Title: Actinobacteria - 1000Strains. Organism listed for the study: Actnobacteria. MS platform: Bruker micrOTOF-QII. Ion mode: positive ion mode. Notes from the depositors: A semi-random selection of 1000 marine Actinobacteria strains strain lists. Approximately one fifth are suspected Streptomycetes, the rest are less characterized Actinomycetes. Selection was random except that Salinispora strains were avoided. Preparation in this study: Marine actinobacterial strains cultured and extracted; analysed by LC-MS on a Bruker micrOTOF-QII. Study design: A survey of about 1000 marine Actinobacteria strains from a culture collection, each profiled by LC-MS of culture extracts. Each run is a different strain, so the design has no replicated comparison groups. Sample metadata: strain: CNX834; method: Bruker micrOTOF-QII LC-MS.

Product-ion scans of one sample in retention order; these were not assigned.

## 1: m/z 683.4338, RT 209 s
597.3256 (23), 683.4341 (999)

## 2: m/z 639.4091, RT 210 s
553.2979 (32), 554.3073 (19), 639.4080 (999)

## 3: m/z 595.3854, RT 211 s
243.1204 (22), 301.1404 (102), 302.1478 (21), 315.1900 (24), 509.2661 (37), 510.2688 (18), 595.3808 (999)

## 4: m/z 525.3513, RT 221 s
523.3513 (28), 525.3500 (999)

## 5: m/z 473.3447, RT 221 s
443.3257 (130), 470.3350 (118), 473.3422 (999)

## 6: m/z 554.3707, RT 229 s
551.3564 (42), 554.3723 (999)

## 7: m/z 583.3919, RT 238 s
581.3327 (25), 583.3926 (999)

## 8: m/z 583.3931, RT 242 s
583.3912 (999), 583.8907 (538)

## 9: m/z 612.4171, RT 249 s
612.4152 (999), 612.9152 (866)

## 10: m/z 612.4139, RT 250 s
612.4134 (999)

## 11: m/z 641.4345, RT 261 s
606.3907 (40), 606.8887 (29), 641.4337 (999)

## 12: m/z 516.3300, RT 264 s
202.1208 (39), 220.1343 (18), 248.1282 (162), 249.1304 (23), 261.1101 (22), 266.1407 (55), 322.1987 (21), 344.1851 (74), 404.2043 (82), 405.2150 (29), 456.3076 (173), 457.3114 (67), 516.3298 (999)

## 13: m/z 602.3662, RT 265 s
228.1341 (70), 246.1473 (94), 274.1420 (58), 292.1541 (145), 348.2094 (57), 430.2166 (82), 482.3163 (51), 542.3402 (170), 543.3445 (93), 602.3638 (999)

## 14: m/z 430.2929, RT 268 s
318.1674 (206), 319.1683 (50), 427.3403 (112), 428.3416 (55), 430.2929 (999)

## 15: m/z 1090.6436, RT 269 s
495.2173 (16), 739.4096 (37), 740.4061 (16), 774.4736 (18), 846.4653 (22), 847.4683 (19), 1088.6261 (16), 1090.6426 (999)

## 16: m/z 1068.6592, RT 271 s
342.2043 (68), 352.2566 (58), 360.1585 (103), 370.2579 (68), 455.2764 (65), 465.3276 (57), 473.2354 (189), 483.3381 (64), 553.8058 (62), 591.3512 (55), 717.4194 (218), 718.4282 (86), 738.4773 (81), 739.4703 (59), 1044.6398 (87), 1045.6544 (87), 1048.6182 (176), 1050.6440 (61), 1066.6388 (999), 1068.6481 (491)

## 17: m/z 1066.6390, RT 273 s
717.4213 (47), 738.4755 (107), 1044.6510 (175), 1045.6573 (78), 1048.6293 (128), 1049.6296 (54), 1058.6622 (64), 1059.6876 (46), 1066.6356 (999)

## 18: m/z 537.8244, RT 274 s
267.1373 (61), 282.1443 (36), 362.2035 (147), 362.7065 (66), 369.2025 (37), 379.7460 (67), 386.7467 (134), 387.2465 (48), 415.7316 (71), 416.2413 (40), 422.7429 (136), 423.2365 (40), 431.7460 (40), 479.2566 (79), 481.2843 (56), 481.7797 (40), 488.2878 (470), 488.7935 (176), 489.2895 (113), 524.2789 (68), 529.3214 (54), 537.8214 (999)

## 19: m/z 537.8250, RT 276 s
220.1342 (58), 312.6734 (44), 362.2031 (130), 386.7496 (113), 387.2549 (68), 387.7462 (42), 422.7408 (220), 423.2399 (120), 431.7436 (93), 439.2615 (44), 480.2486 (40), 481.2862 (41), 488.2898 (539), 488.7903 (386), 489.3008 (85), 506.2595 (43), 524.2768 (113), 528.8149 (61), 532.2878 (43), 537.8232 (999)

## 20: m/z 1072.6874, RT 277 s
721.4548 (29), 722.4631 (22), 828.5204 (23), 959.6140 (23), 1058.6774 (112), 1059.6721 (82), 1060.6781 (25), 1072.6873 (999)

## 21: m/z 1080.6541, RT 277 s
752.4872 (66), 753.4880 (27), 982.6355 (27), 1058.6711 (75), 1059.6771 (74), 1062.6453 (72), 1063.6477 (57), 1072.6760 (34), 1075.6575 (28), 1076.6497 (32), 1080.6549 (999)

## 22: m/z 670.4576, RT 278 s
670.4540 (999)

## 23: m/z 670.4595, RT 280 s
670.4592 (999), 670.9574 (862)

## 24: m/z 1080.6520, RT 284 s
698.4818 (31), 729.4144 (27), 738.4766 (85), 739.4911 (19), 1058.6741 (115), 1059.6748 (52), 1060.6696 (25), 1062.6439 (96), 1063.6404 (63), 1064.6554 (25), 1072.6915 (57), 1074.6664 (19), 1075.6643 (30), 1076.6711 (38), 1080.6545 (999)

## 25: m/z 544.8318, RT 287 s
267.1364 (76), 369.2111 (125), 369.7072 (68), 373.7448 (57), 386.7499 (148), 387.2492 (93), 413.2434 (64), 422.7442 (243), 423.2437 (93), 423.7458 (59), 431.7549 (51), 432.2521 (58), 439.2536 (54), 479.2568 (76), 479.7780 (42), 488.2910 (588), 488.7902 (274), 489.2941 (98), 506.2657 (52), 524.2832 (49), 532.2864 (50), 544.8303 (999)

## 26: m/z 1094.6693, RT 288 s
712.4985 (33), 734.4858 (25), 743.4293 (39), 752.4938 (103), 753.5004 (64), 1072.6881 (112), 1073.6859 (105), 1074.6960 (40), 1076.6597 (98), 1077.6630 (46), 1078.6528 (28), 1089.6625 (36), 1090.6720 (41), 1091.6628 (35), 1094.6709 (999)

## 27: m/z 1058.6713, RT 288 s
1058.6735 (999)

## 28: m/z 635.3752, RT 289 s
187.0737 (38), 205.0832 (40), 223.0975 (35), 226.9519 (35), 233.0834 (37), 251.0921 (166), 252.0963 (38), 269.1035 (99), 325.1657 (69), 381.2308 (32), 463.2271 (66), 515.3329 (45), 575.3538 (132), 576.3582 (66), 632.4157 (73), 633.4214 (85), 635.3780 (999)

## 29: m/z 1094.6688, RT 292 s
549.3448 (23), 550.3470 (27), 713.5111 (37), 743.4105 (24), 752.4851 (51), 753.4967 (23), 766.5076 (36), 1058.6392 (22), 1072.6859 (95), 1073.6816 (52), 1074.6938 (24), 1076.6544 (100), 1077.6711 (61), 1078.6633 (24), 1086.7021 (23), 1089.7067 (31), 1090.6663 (24), 1094.6722 (999)

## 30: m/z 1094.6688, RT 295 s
752.4944 (55), 1076.6688 (91), 1077.6519 (74), 1090.6859 (46), 1094.6694 (999)

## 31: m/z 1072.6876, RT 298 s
1072.6871 (999)

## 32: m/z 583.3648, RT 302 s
415.1786 (20), 583.3640 (999)

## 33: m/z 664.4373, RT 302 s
602.4054 (32), 662.4208 (111), 664.4391 (999)

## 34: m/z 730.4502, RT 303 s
254.1513 (42), 260.1631 (59), 272.1700 (51), 282.1472 (77), 300.1605 (72), 301.1676 (37), 306.1706 (148), 318.1766 (58), 346.1673 (74), 498.2868 (54), 500.3003 (40), 558.3052 (68), 610.4178 (57), 670.4304 (141), 671.4344 (106), 672.4428 (84), 728.4985 (999), 730.4523 (800)

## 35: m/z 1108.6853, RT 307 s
650.4011 (19), 726.5164 (19), 727.5183 (18), 743.4294 (25), 766.5132 (40), 780.5274 (21), 1072.6882 (17), 1073.6688 (22), 1086.6995 (88), 1087.7091 (69), 1088.7112 (17), 1090.6798 (92), 1091.6849 (35), 1092.6830 (17), 1094.6604 (17), 1100.7249 (38), 1102.7188 (22), 1104.7145 (20), 1108.6874 (999)

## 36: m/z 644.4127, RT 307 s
207.1368 (115), 216.1365 (181), 234.1498 (160), 244.1346 (116), 262.1442 (214), 280.1543 (277), 298.1683 (93), 362.1579 (132), 414.2595 (431), 472.2636 (126), 474.2816 (561), 475.2805 (92), 477.3201 (412), 478.3242 (119), 526.3875 (300), 534.3026 (302), 584.3958 (170), 586.4052 (999), 587.4093 (284), 641.4463 (160), 642.4312 (272), 644.4116 (931)

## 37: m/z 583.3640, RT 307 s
582.4086 (40), 583.3653 (999)

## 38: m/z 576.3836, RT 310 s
575.3821 (37), 576.3870 (999)

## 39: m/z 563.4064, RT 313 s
503.3737 (24), 521.3932 (54), 532.3561 (48), 532.8516 (27), 535.4141 (57), 560.3894 (133), 561.3878 (56), 563.4057 (999)

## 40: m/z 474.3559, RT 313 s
360.2250 (42), 362.2289 (140), 472.3440 (131), 474.3535 (999)

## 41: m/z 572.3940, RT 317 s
175.1074 (6), 202.1209 (30), 203.1203 (10), 220.1313 (19), 230.1143 (8), 248.1282 (92), 249.1304 (17), 266.1412 (43), 267.1436 (9), 288.1214 (28), 289.1245 (8), 317.1731 (15), 348.1412 (25), 400.2463 (84), 401.2502 (17), 460.2667 (114), 461.2694 (34), 512.3685 (114), 513.3749 (39), 514.3774 (9), 572.3934 (999)

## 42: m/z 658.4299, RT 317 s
201.1285 (36), 228.1402 (42), 246.1506 (55), 274.1444 (44), 292.1526 (46), 293.1541 (33), 314.1352 (26), 374.1556 (44), 426.2655 (60), 427.2679 (26), 486.2832 (57), 546.3022 (46), 547.3082 (43), 598.4088 (124), 599.4139 (83), 658.4292 (999)

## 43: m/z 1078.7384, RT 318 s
227.1755 (132), 245.1884 (120), 342.2035 (484), 343.2078 (141), 380.2789 (265), 398.2898 (272), 409.2817 (103), 455.2876 (448), 493.3625 (140), 511.3738 (270), 568.3690 (131), 624.4570 (234), 681.4516 (89), 699.4647 (980), 700.4695 (264), 701.4694 (101), 737.5433 (140), 852.5770 (107), 965.6525 (155), 1060.7153 (140), 1061.7269 (99), 1078.7380 (999)

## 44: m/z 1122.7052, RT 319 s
572.3889 (215), 573.4075 (60), 658.4353 (21), 659.4573 (24), 740.5286 (15), 743.4210 (37), 780.5235 (104), 781.5220 (35), 782.5375 (15), 806.5300 (15), 1086.6877 (23), 1100.7194 (58), 1101.7356 (42), 1104.6898 (81), 1105.6935 (44), 1106.7052 (21), 1122.7002 (999)

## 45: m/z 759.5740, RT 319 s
293.1725 (53), 757.5173 (999), 758.0179 (690)

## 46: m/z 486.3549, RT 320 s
262.1059 (41), 374.2293 (246), 375.2325 (62), 486.3539 (999)

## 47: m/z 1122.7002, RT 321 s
743.4280 (108), 780.5212 (64), 1104.6899 (83), 1105.6853 (76), 1122.7010 (999)

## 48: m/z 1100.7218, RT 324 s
721.4597 (28), 987.6395 (24), 988.6330 (25), 1100.7188 (999)

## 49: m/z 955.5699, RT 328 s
955.5682 (999)

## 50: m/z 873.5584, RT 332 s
226.9553 (42), 631.3304 (144), 632.3317 (87), 645.3463 (116), 646.3463 (46), 813.5599 (37), 873.5532 (999)

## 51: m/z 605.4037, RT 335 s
179.0735 (13), 207.0632 (44), 225.0760 (61), 226.0801 (18), 299.1465 (12), 321.1306 (19), 381.1567 (9), 433.2581 (75), 434.2589 (15), 489.3185 (12), 490.3171 (12), 493.2760 (61), 494.2771 (15), 495.2779 (10), 545.3815 (102), 546.3825 (56), 547.3863 (8), 602.4413 (46), 603.4428 (28), 605.4026 (999)

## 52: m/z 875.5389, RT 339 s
336.1814 (9), 363.1908 (9), 377.2025 (8), 449.2640 (32), 477.2562 (16), 563.3362 (9), 576.3260 (21), 590.3423 (15), 662.4012 (27), 663.4009 (8), 676.3830 (15), 677.3867 (9), 704.4157 (11), 705.4069 (9), 762.4543 (16), 776.4691 (12), 789.4658 (49), 790.4689 (26), 803.4775 (44), 804.4840 (19), 873.5663 (9), 875.5387 (999)

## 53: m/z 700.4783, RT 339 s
226.9507 (198), 256.1326 (69), 274.1380 (39), 302.1400 (91), 320.1509 (103), 362.9255 (87), 416.2038 (90), 528.3253 (227), 529.3391 (46), 588.3453 (72), 640.4531 (148), 641.4622 (51), 700.4756 (999)

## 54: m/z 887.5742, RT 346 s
299.2587 (12), 347.0961 (11), 365.1083 (10), 405.1398 (15), 463.2726 (6), 483.2924 (6), 645.3474 (266), 646.3508 (78), 647.3544 (16), 803.4736 (7), 817.5000 (9), 887.5742 (999)

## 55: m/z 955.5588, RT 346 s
645.3458 (172), 646.3433 (43), 887.5709 (999), 888.5753 (490), 889.5692 (139), 890.5806 (28)

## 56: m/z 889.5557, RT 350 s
377.2062 (22), 449.2636 (14), 463.2780 (22), 563.3309 (13), 576.3303 (14), 590.3410 (18), 604.3545 (12), 645.3442 (27), 646.3527 (9), 662.4009 (10), 676.4194 (27), 677.4141 (9), 690.3901 (17), 704.4132 (11), 776.4715 (10), 791.4861 (9), 803.4813 (63), 804.4819 (33), 817.4927 (21), 818.4976 (10), 887.5704 (93), 889.5549 (999)

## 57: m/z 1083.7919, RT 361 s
313.1833 (256), 314.1855 (43), 553.3927 (999), 554.3949 (251), 555.3923 (68)

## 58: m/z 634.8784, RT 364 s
226.9504 (135), 362.9356 (44), 569.3850 (999), 570.3913 (229)

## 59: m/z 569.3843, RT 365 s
226.9502 (134), 401.1979 (29), 569.3839 (999)

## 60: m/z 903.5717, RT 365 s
226.9512 (145), 362.9272 (173), 430.9123 (175), 463.2725 (37), 498.9018 (62), 566.8867 (38), 569.3821 (34), 645.3468 (154), 646.3493 (53), 659.3621 (84), 817.4891 (68), 818.4945 (44), 833.4982 (34), 901.5877 (556), 903.5692 (999)

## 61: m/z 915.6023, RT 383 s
226.9558 (23), 430.9266 (15), 645.3456 (160), 646.3502 (53), 647.3438 (16), 673.3815 (70), 674.3812 (29), 915.6028 (999)

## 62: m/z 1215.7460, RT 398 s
1215.7471 (999)

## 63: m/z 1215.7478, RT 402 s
226.9544 (34), 362.9322 (25), 430.9149 (27), 1215.7473 (999)
